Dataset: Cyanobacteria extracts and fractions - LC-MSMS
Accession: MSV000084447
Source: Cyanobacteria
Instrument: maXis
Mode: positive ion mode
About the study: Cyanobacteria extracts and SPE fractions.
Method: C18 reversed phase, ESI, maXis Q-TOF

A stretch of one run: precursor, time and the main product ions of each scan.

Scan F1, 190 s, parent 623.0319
              Mass  RelativeIntensity
=====================================
          269.9238                 44
          289.9311                 62
          291.9283                 40
          311.9358                 40
          329.9476                 39
          331.9436                 98
          351.9505                 67
          353.9460                 42
          393.9626                192
          395.9607                 39
          413.9708                129
          415.9667                 96
          455.9825                166
          457.9783                 52
          475.9890                193
          477.9855                335
          478.9816                 37
          540.0037                844
          541.0067                 88
          558.0148                290
          623.0316               1000

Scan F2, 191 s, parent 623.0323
              Mass  RelativeIntensity
=====================================
          269.9229                 46
          289.9312                 59
          331.9429                 88
          351.9508                 66
          353.9480                 38
          393.9641                182
          413.9711                120
          415.9668                114
          455.9837                158
          457.9798                 50
          475.9890                212
          477.9852                322
          540.0038                879
          541.0073                 93
          558.0154                289
          623.0317               1000

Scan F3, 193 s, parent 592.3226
              Mass  RelativeIntensity
=====================================
           70.0329                104
          116.0429                 60
          120.0579                103
          140.0842               1000
          141.0854                113
          150.0700                618
          168.0814                810
          169.0836                 50
          186.0925                 70
          187.1045                108
          215.0999                164
          220.1154                 72
          223.1310                 73
          240.1147                 65
          243.0994                116
          244.1015                110
          251.1227                127
          252.1272                 68
          277.0877                 54
          277.1506                 51
          278.1364                 50
          288.1040                 50
          295.1598                 53
          324.1835                 51
          334.1656                271
          335.1638                 58
          397.1968                 52
          408.2458                 62
          420.1884                 67
          427.2266                 53
          436.2415                 51
          499.7701                 86
          554.3272                 52
          557.3000                 74
          578.8168                 54
          592.3225                 98

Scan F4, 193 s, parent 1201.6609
              Mass  RelativeIntensity
=====================================
          120.0548                 33
          140.0813                 69
          150.0703                219
          168.0817                139
          169.0859                 35
          215.0990                 38
          226.9347                 41
          243.0976                161
          251.1242                 32
          334.1685                126
          335.1711                 36
          352.1722                 62
          409.2450                 32
          420.1850                481
          421.1870                103
          436.2458                 82
          451.2495                 40
          644.0112                 33
          730.3868                 45
          748.4087                 55
          765.4573                 46
          881.4705                 42
          882.4732                 31
          941.5369                 44
          998.5392                 69
          999.5461                 44
         1000.5638                 51
         1183.6509               1000
         1184.6527                654
         1185.6516                371
         1186.6698                 85
         1201.6548                168

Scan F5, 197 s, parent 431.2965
              Mass  RelativeIntensity
=====================================
           96.0646                 53
          112.0616                120
          134.0648                 54
          134.9007                 65
          162.0806                147
          162.8968                 67
          229.1310                157
          230.1317                 94
          247.1404               1000
          248.1486                174
          249.1599                 99
          256.8911                 71
          274.9037                 67
          396.2794                 77
          413.2840                897
          414.2850                218
          415.2995                160
          428.3230                 58
          431.2904                 75

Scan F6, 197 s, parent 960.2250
              Mass  RelativeIntensity
=====================================
          158.9456                 71
          337.1634                 44
          339.1818                429
          340.1875                162
          341.1993                370
          342.2036                 73
          357.1921                 86
          622.0231                 39
          644.0115               1000
          645.0264                 99
          895.9498                 35

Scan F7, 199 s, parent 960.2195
              Mass  RelativeIntensity
=====================================
          339.1819                493
          340.1858                131
          341.2008                390
          357.1923                103
          622.0206                 43
          644.0134               1000
          645.0142                107

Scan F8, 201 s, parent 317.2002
              Mass  RelativeIntensity
=====================================
           81.0410                125
           93.0395                134
           95.0576                125
          105.0427               1000
          107.0588                190
          109.0742                176
          119.0606                320
          131.0609                269
          133.0764                492
          135.0559                127
          142.0538                120
          143.0632                120
          145.0793                257
          147.0568                118
          147.0940                211
          149.1069                106
          151.0893                102
          157.0811                232
          159.0605                148
          159.0963                291
          160.0993                120
          161.0740                114
          161.1087                124
          169.0800                233
          171.0946                175
          173.0732                153
          173.1150                175
          177.0730                176
          185.1159                125
          197.1137                148
          211.1317                118
          214.9030                112
          215.1353                243
          226.1200                104
          241.1453                112
          299.1873                112

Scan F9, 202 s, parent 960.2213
              Mass  RelativeIntensity
=====================================
          100.9741                 46
          339.1822                469
          340.1850                154
          341.1976                471
          342.2073                 67
          357.1882                 76
          644.0107               1000
          645.0087                119

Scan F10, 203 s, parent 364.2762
              Mass  RelativeIntensity
=====================================
           95.0581                243
          105.0427                395
          107.0588                346
          109.0727                169
          117.0432                 94
          119.0605                368
          120.0634                 94
          121.0772                180
          126.1022                181
          127.0886                100
          131.0602                194
          133.0774                283
          135.0938                256
          143.0623                313
          144.0708                163
          145.0789                634
          147.0947                236
          157.0795                831
          158.0836                203
          159.0952               1000
          160.0992                102
          161.1104                222
          171.0970                613
          172.1021                169
          173.1130                305
          185.1127                623
          186.1165                136
          187.1281                438
          199.1313                199
          200.1355                105
          201.1445                266
          213.1477                278
          215.1641                125
          227.1631                115
          269.2115                152
          286.2428                118

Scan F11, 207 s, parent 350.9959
              Mass  RelativeIntensity
=====================================
           84.0515                285
          105.0462                 43
          118.9577                 47
          130.0612               1000
          131.0656                154
          132.0664                 48
          136.9628                 66
          148.0969                 52
          237.0927                 48
          289.1405                 46
          299.9753                 51
          317.9831                 45
          348.2221                 49
          348.2826                 44
          349.1536                 45
          349.1940                 52
          349.2296                 59

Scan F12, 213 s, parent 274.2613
              Mass  RelativeIntensity
=====================================
           70.0317                 21
           84.9294                 23
           88.0465                 63
           99.9592                 52
          102.0646                 61
          106.0588                 78
          116.9734                 23
          117.9701                 60
          152.9251                 37
          158.9076                 29
          170.9364                 45
          188.9489                 24
          206.9615                 23
          212.2194                 23
          229.9788                 35
          230.2312                 44
          256.2447                144
          274.2613               1000

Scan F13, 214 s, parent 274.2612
              Mass  RelativeIntensity
=====================================
           84.9312                 33
           88.0464                 77
           99.9578                 49
          102.0638                 45
          106.0586                 67
          108.0179                 14
          117.9699                 17
          134.9026                 19
          136.8870                 17
          136.9521                 42
          152.9249                 16
          158.9064                 47
          176.9170                 14
          193.9561                 16
          194.9190                 15
          211.9671                 16
          212.9338                 18
          229.9783                 14
          230.2294                 29
          232.1886                 16
          250.9344                 16
          256.2498                184
          257.2533                 31
          274.2601               1000

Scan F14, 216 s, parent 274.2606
              Mass  RelativeIntensity
=====================================
           70.0329                 64
           84.9303                 45
           85.0721                 35
           88.0472                 87
           99.9591                 97
          102.0649                 34
          106.0600                 94
          115.9757                 22
          116.0441                100
          117.0523                 32
          117.9701                 19
          150.1138                 20
          152.9263                 21
          158.9062                 76
          170.9417                 34
          188.9474                 56
          212.2184                 30
          226.1999                 23
          229.9767                 27
          230.2327                 26
          241.2196                 90
          256.2501                256
          257.2169                 83
          257.2493                 41
          272.2442                 85
          274.2607               1000

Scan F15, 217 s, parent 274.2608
              Mass  RelativeIntensity
=====================================
           70.0334                 49
           84.9310                 61
           87.0389                 37
           88.0465                 98
          102.0636                 47
          106.0566                 98
          116.0442                241
          117.0480                 27
          117.9765                 20
          132.0830                 29
          140.8962                 22
          152.9247                 40
          154.9613                 28
          158.9059                 26
          158.9387                 19
          170.9363                 51
          180.9153                 21
          188.9506                 30
          210.9019                 21
          211.9680                 39
          230.2338                 26
          241.2213                 46
          256.2481                147
          257.2218                 74
          257.2511                 57
          272.2439                189
          274.2605               1000

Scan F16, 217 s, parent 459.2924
              Mass  RelativeIntensity
=====================================
          105.0421                 59
          150.0778                 72
          178.0770                564
          179.0825                 73
          188.8972                 31
          245.1213                113
          324.8717                 33
          342.2101               1000
          343.2116                281
          400.2547                 65
          409.2543                350
          410.2485                104
          411.2628                 37
          427.2654                352
          428.2665                108
          441.2727                 46
          442.2846                 44

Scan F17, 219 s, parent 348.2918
              Mass  RelativeIntensity
=====================================
           60.0229                 33
           67.0223                 23
           77.0082                 19
           79.0247                 27
           81.0392                139
           84.0514                 32
           91.0251                 54
           93.0409                145
           95.0572                174
          105.0433                 99
          107.0590                188
          108.0605                 21
          109.0746                 74
          119.0587                 54
          121.0754                102
          123.0915                 38
          126.0779                 49
          128.0935                630
          129.0965                 40
          130.0613                 71
          133.0765                 66
          135.0933                 50
          145.0782                 27
          147.0942                 82
          161.1111                 46
          163.1271                 42
          280.2258                105
          348.2916               1000

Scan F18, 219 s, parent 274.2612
              Mass  RelativeIntensity
=====================================
           88.0470                 38
           99.9604                 34
          102.9413                 26
          106.0583                 21
          116.0448                 31
          116.9713                 24
          117.9716                 37
          136.9501                 24
          150.8774                 22
          158.9061                 30
          188.9499                 24
          206.9625                 33
          212.2219                 30
          212.9335                 20
          215.0433                 24
          226.1967                 26
          230.2407                 20
          250.9234                 21
          256.2478                211
          257.2541                 24
          272.2436                 23
          274.2617               1000

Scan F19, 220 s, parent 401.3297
              Mass  RelativeIntensity
=====================================
           70.0308                 40
           72.9047                 49
           97.0737                 67
          105.0414                 83
          112.0513                 84
          115.9322                 96
          116.0427                308
          117.0456                 39
          133.9474                 77
          135.0878                 38
          145.0794                 43
          149.1100                 77
          158.0591                287
          174.0317                107
          175.1214                 51
          188.8962                 63
          194.9148                 72
          209.1666                 44
          224.9267                 44
          227.9113                 39
          229.0933                 43
          229.9110                 41
          246.9071                 41
          269.9192                 52
          274.9158                 81
          316.9668                 40
          324.2394                235
          325.2466                 43
          332.9305                 49
          342.2530                402
          343.2612                 82
          346.9064                 42
          351.9583                 43
          362.0094                 43
          363.1339                101
          401.3299               1000

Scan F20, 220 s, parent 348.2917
              Mass  RelativeIntensity
=====================================
           60.0235                 76
           67.0223                 35
           69.0386                 40
           77.0078                 23
           79.0240                 33
           81.0394                190
           82.0423                 24
           84.0518                 82
           91.0254                116
           93.0413                273
           95.0572                239
           96.0617                 20
          105.0427                134
          107.0588                331
          109.0743                133
          112.0612                 40
          119.0602                100
          121.0764                124
          123.0918                 57
          126.0787                 44
          128.0935                655
          129.0954                 32
          130.0615                 78
          131.0634                 21
          133.0768                 97
          135.0938                106
          147.0946                111
          159.0953                 21
          161.1119                 25
          163.1273                 70
          280.2267                112
          348.2913               1000

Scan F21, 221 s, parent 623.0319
              Mass  RelativeIntensity
=====================================
          289.9312                 38
          331.9441                 80
          351.9521                 65
          393.9635                155
          413.9716                 88
          415.9676                 87
          455.9820                140
          457.9795                 41
          475.9900                160
          477.9850                286
          540.0037                744
          541.0073                 78
          558.0145                252
          623.0319               1000

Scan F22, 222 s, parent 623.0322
              Mass  RelativeIntensity
=====================================
          289.9304                 55
          290.9161                 41
          331.9435                115
          351.9520                 79
          353.9473                 55
          373.9560                 41
          393.9637                188
          413.9707                144
          415.9662                122
          455.9832                169
          457.9793                 44
          475.9907                206
          477.9849                344
          540.0043                855
          541.0065                 93
          558.0156                285
          623.0318               1000

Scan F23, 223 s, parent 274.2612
              Mass  RelativeIntensity
=====================================
           84.9283                 22
           88.0467                 81
           99.9573                 61
          102.0634                 69
          106.0596                114
          152.9236                 61
          174.1188                 27
          176.9193                 21
          204.9114                 26
          206.9606                 56
          210.9325                 20
          211.9655                 38
          224.9256                 22
          229.9772                 21
          230.2329                 36
          233.9329                 24
          254.2361                 58
          256.2496                216
          257.2552                 45
          274.2599               1000

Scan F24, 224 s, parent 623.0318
              Mass  RelativeIntensity
=====================================
          269.9235                 40
          287.9355                 38
          289.9322                 62
          290.9141                 45
          331.9427                101
          351.9510                 66
          393.9638                180
          395.9587                 36
          413.9704                110
          415.9659                111
          455.9824                168
          457.9792                 57
          475.9900                197
          477.9847                292
          478.9840                 42
          540.0038                896
          541.0053                 98
          558.0151                269
          623.0318               1000

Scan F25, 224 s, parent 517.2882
              Mass  RelativeIntensity
=====================================
           72.0488                111
           91.0227                 42
          105.0463                 44
          113.0204                 44
          118.0595                 58
          204.0843               1000
          205.0862                123
          230.0994                 48
          286.1324                406
          287.1403                 51
          288.1320                 42
          515.3457                 37
          517.2878                172

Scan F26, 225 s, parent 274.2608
              Mass  RelativeIntensity
=====================================
           70.0327                 35
           84.9290                 76
           95.0205                 41
           98.9584                 37
           99.9594                 36
          100.0477                 35
          102.0644                 97
          106.0601                 98
          117.9705                 58
          121.0394                 54
          136.9502                 36
          152.9272                 40
          170.9360                 40
          186.9027                 53
          188.9449                 71
          194.9352                 35
          212.2215                 62
          230.2356                 67
          254.2322                115
          256.2471                115
          274.2609               1000

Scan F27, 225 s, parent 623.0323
              Mass  RelativeIntensity
=====================================
          269.9234                 36
          287.9347                 35
          289.9324                 55
          331.9440                 99
          333.9406                 35
          351.9509                 85
          353.9480                 50
          373.9580                 34
          393.9637                204
          395.9588                 42
          413.9708                114
          415.9658                115
          455.9832                164
          457.9781                 43
          475.9908                171
          477.9851                297
          478.9853                 42
          540.0041                827
          541.0073                112
          558.0150                282
          559.0168                 35
          623.0322               1000

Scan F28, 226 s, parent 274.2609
              Mass  RelativeIntensity
=====================================
           76.8998                 38
           84.9292                 40
           85.0723                 51
           86.0284                 41
           88.0450                108
           99.9595                 72
          106.0610                 50
          116.9727                 43
          117.9702                 66
          136.9510                 42
          152.9252                 43
          158.9053                 87
          170.9413                 39
          190.9324                 40
          206.9609                 74
          212.2223                 78
          228.9528                 48
          252.9293                 42
          252.9544                 38
          254.2328                123
          256.2510                193
          272.2506                 43
          274.2622               1000

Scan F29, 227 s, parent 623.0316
              Mass  RelativeIntensity
=====================================
          269.9240                 42
          289.9314                 56
          331.9449                 91
          351.9520                 71
          353.9459                 43
          373.9560                 37
          393.9639                195
          395.9598                 39
          413.9713                126
          415.9656                122
          455.9832                167
          457.9791                 44
          475.9897                192
          477.9856                311
          478.9829                 46
          540.0043                846
          541.0064                 99
          558.0150                263
          623.0320               1000

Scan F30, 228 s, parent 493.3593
              Mass  RelativeIntensity
=====================================
          116.0438                 83
          158.0587                 44
          180.0144                145
          182.0105                127
          215.9935                767
          216.9992                 43
          217.9910               1000
          218.9952                103
          219.9876                327
          221.9848                 34
          493.3621                 74

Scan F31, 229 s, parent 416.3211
              Mass  RelativeIntensity
=====================================
           67.0228                 32
           77.0076                 39
           79.0238                 32
           81.0399                 98
           91.0236                 38
           93.0414                181
           95.0575                113
          100.0580                 97
          105.0418                159
          107.0593                104
          109.0737                193
          119.0591                101
          121.0762                 79
          123.0917                 36
          128.0577               1000
          129.0595                119
          133.0780                 66
          135.0929                135
          140.0575                116
          147.0941                124
          163.1266                 31
          196.1257                403
          197.1307                 31
          330.2417                 43
          398.3086                246
          399.3119                 45

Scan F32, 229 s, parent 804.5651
              Mass  RelativeIntensity
=====================================
           86.0643                 39
          114.0648                146
          142.0627                612
          143.0661                105
          196.1137                141
          197.1180                 55
          213.1420                 68
          227.1586                172
          228.1626                 86
          255.1546                394
          326.2347                292
          327.2361                 60
          340.2507                327
          341.2554                 74
          368.2441                 33
          439.3224                231
          440.3242                 70
          453.3383               1000
          454.3403                269
          552.4116                257
          553.4097                 46

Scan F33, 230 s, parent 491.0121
              Mass  RelativeIntensity
=====================================
          116.0438                 32
          145.0408                 74
          180.0140                 86
          180.9089                 35
          182.0101                100
          215.9933               1000
          216.9952                100
          217.9913                721
          218.9944                 66
          219.9886                250
          220.9162                 32
          221.9892                 31
          439.2657                 35

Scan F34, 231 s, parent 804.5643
              Mass  RelativeIntensity
=====================================
          114.0657                307
          115.0704                 45
          142.0632               1000
          143.0676                 58
          196.1152                141
          199.1636                 40
          213.1463                 38
          227.1595                197
          228.1681                 76
          253.1410                 59
          255.1568                478
          256.1609                 32
          326.2328                120
          340.2504                464
          341.2514                126
          368.2448                 51
          439.3181                 70
          440.3342                 36
          453.3390                852
          454.3416                296
          455.3435                 76
          552.4100                 89
          553.4237                 51
          578.3910                 31
          622.0330                 35

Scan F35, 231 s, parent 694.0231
              Mass  RelativeIntensity
=====================================
          123.0570                 73
          135.0561                103
          149.0736                133
          150.0684                 42
          157.0769                 41
          161.0719                 32
          174.0819                 41
          175.0928                 51
          199.1265                 46
          225.0844                 39
          227.1247                 37
          245.1367                 91
          263.1511               1000
          264.1529                 69
          357.1913                 37
          433.8495                 33
          504.8228                 34
          540.0098                 38
          622.0284                 39
          692.0200                175
          692.4495                 45
          694.0216                489

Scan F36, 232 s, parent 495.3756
              Mass  RelativeIntensity
=====================================
           70.0341                 52
           84.9289                 23
           88.0463                 37
           95.0567                 32
          105.0461                 28
          110.0362                 24
          112.0514                 28
          114.0663                 35
          116.0437                301
          131.0611                 25
          137.0343                 26
          146.0811                 28
          158.0587                113
          158.9428                 22
          161.1092                 40
          175.1223                 44
          215.9948                 40
          217.1381                 35
          217.9911                 99
          219.9878                 42
          224.9168                 28
          238.1290                 26
          243.1964                 47
          254.1239                 27
          262.1676                 22
          288.9064                 25
          296.1892                 26
          390.3073                 29
          418.2855                 37
          419.2913                 31
          434.2862                 22
          436.2998                124
          437.3012                 33
          452.3885                 26
          493.3657                 66
          495.3752               1000

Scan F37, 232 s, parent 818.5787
              Mass  RelativeIntensity
=====================================
           86.0663                 36
          100.0840                176
          196.1157                294
          197.1183                 41
          199.1617                 34
          227.1591                197
          228.1617                 44
          340.2498               1000
          341.2528                217
          342.2591                 31
          354.2621                 36
          453.3390                790
          454.3439                207
          455.3462                 48
          467.3532                 59
          566.4282                625
          567.4306                262
          568.4313                 39

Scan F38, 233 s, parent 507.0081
              Mass  RelativeIntensity
=====================================
          145.0403                 52
          180.0145                158
          182.0094                 47
          215.9932               1000
          216.9982                 71
          217.9906                894
          218.9925                 49
          219.9875                211
          432.3054                 45

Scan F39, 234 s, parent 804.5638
              Mass  RelativeIntensity
=====================================
          114.0649                146
          142.0627                469
          143.0662                 44
          196.1126                 76
          199.1620                224
          200.1641                 35
          227.1587                123
          295.1898                228
          326.2343                171
          327.2369                 75
          354.2299                104
          439.3236               1000
          440.3244                311
          441.3253                 39
          453.3356                 52
          552.4108                542
          553.4148                205
          554.4150                 70
          804.5602                 31

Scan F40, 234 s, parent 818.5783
              Mass  RelativeIntensity
=====================================
          100.0839                418
          196.1152                175
          199.1100                 30
          213.1774                 87
          227.1614                163
          241.1767                 99
          295.1908                102
          340.2488                775
          341.2518                182
          342.2530                 44
          354.2635                 39
          366.2327                 32
          453.3399               1000
          454.3435                330
          455.3360                 44
          467.3518                 30
          566.4286                751
          567.4282                237
          568.4275                 51
          622.0207                 53
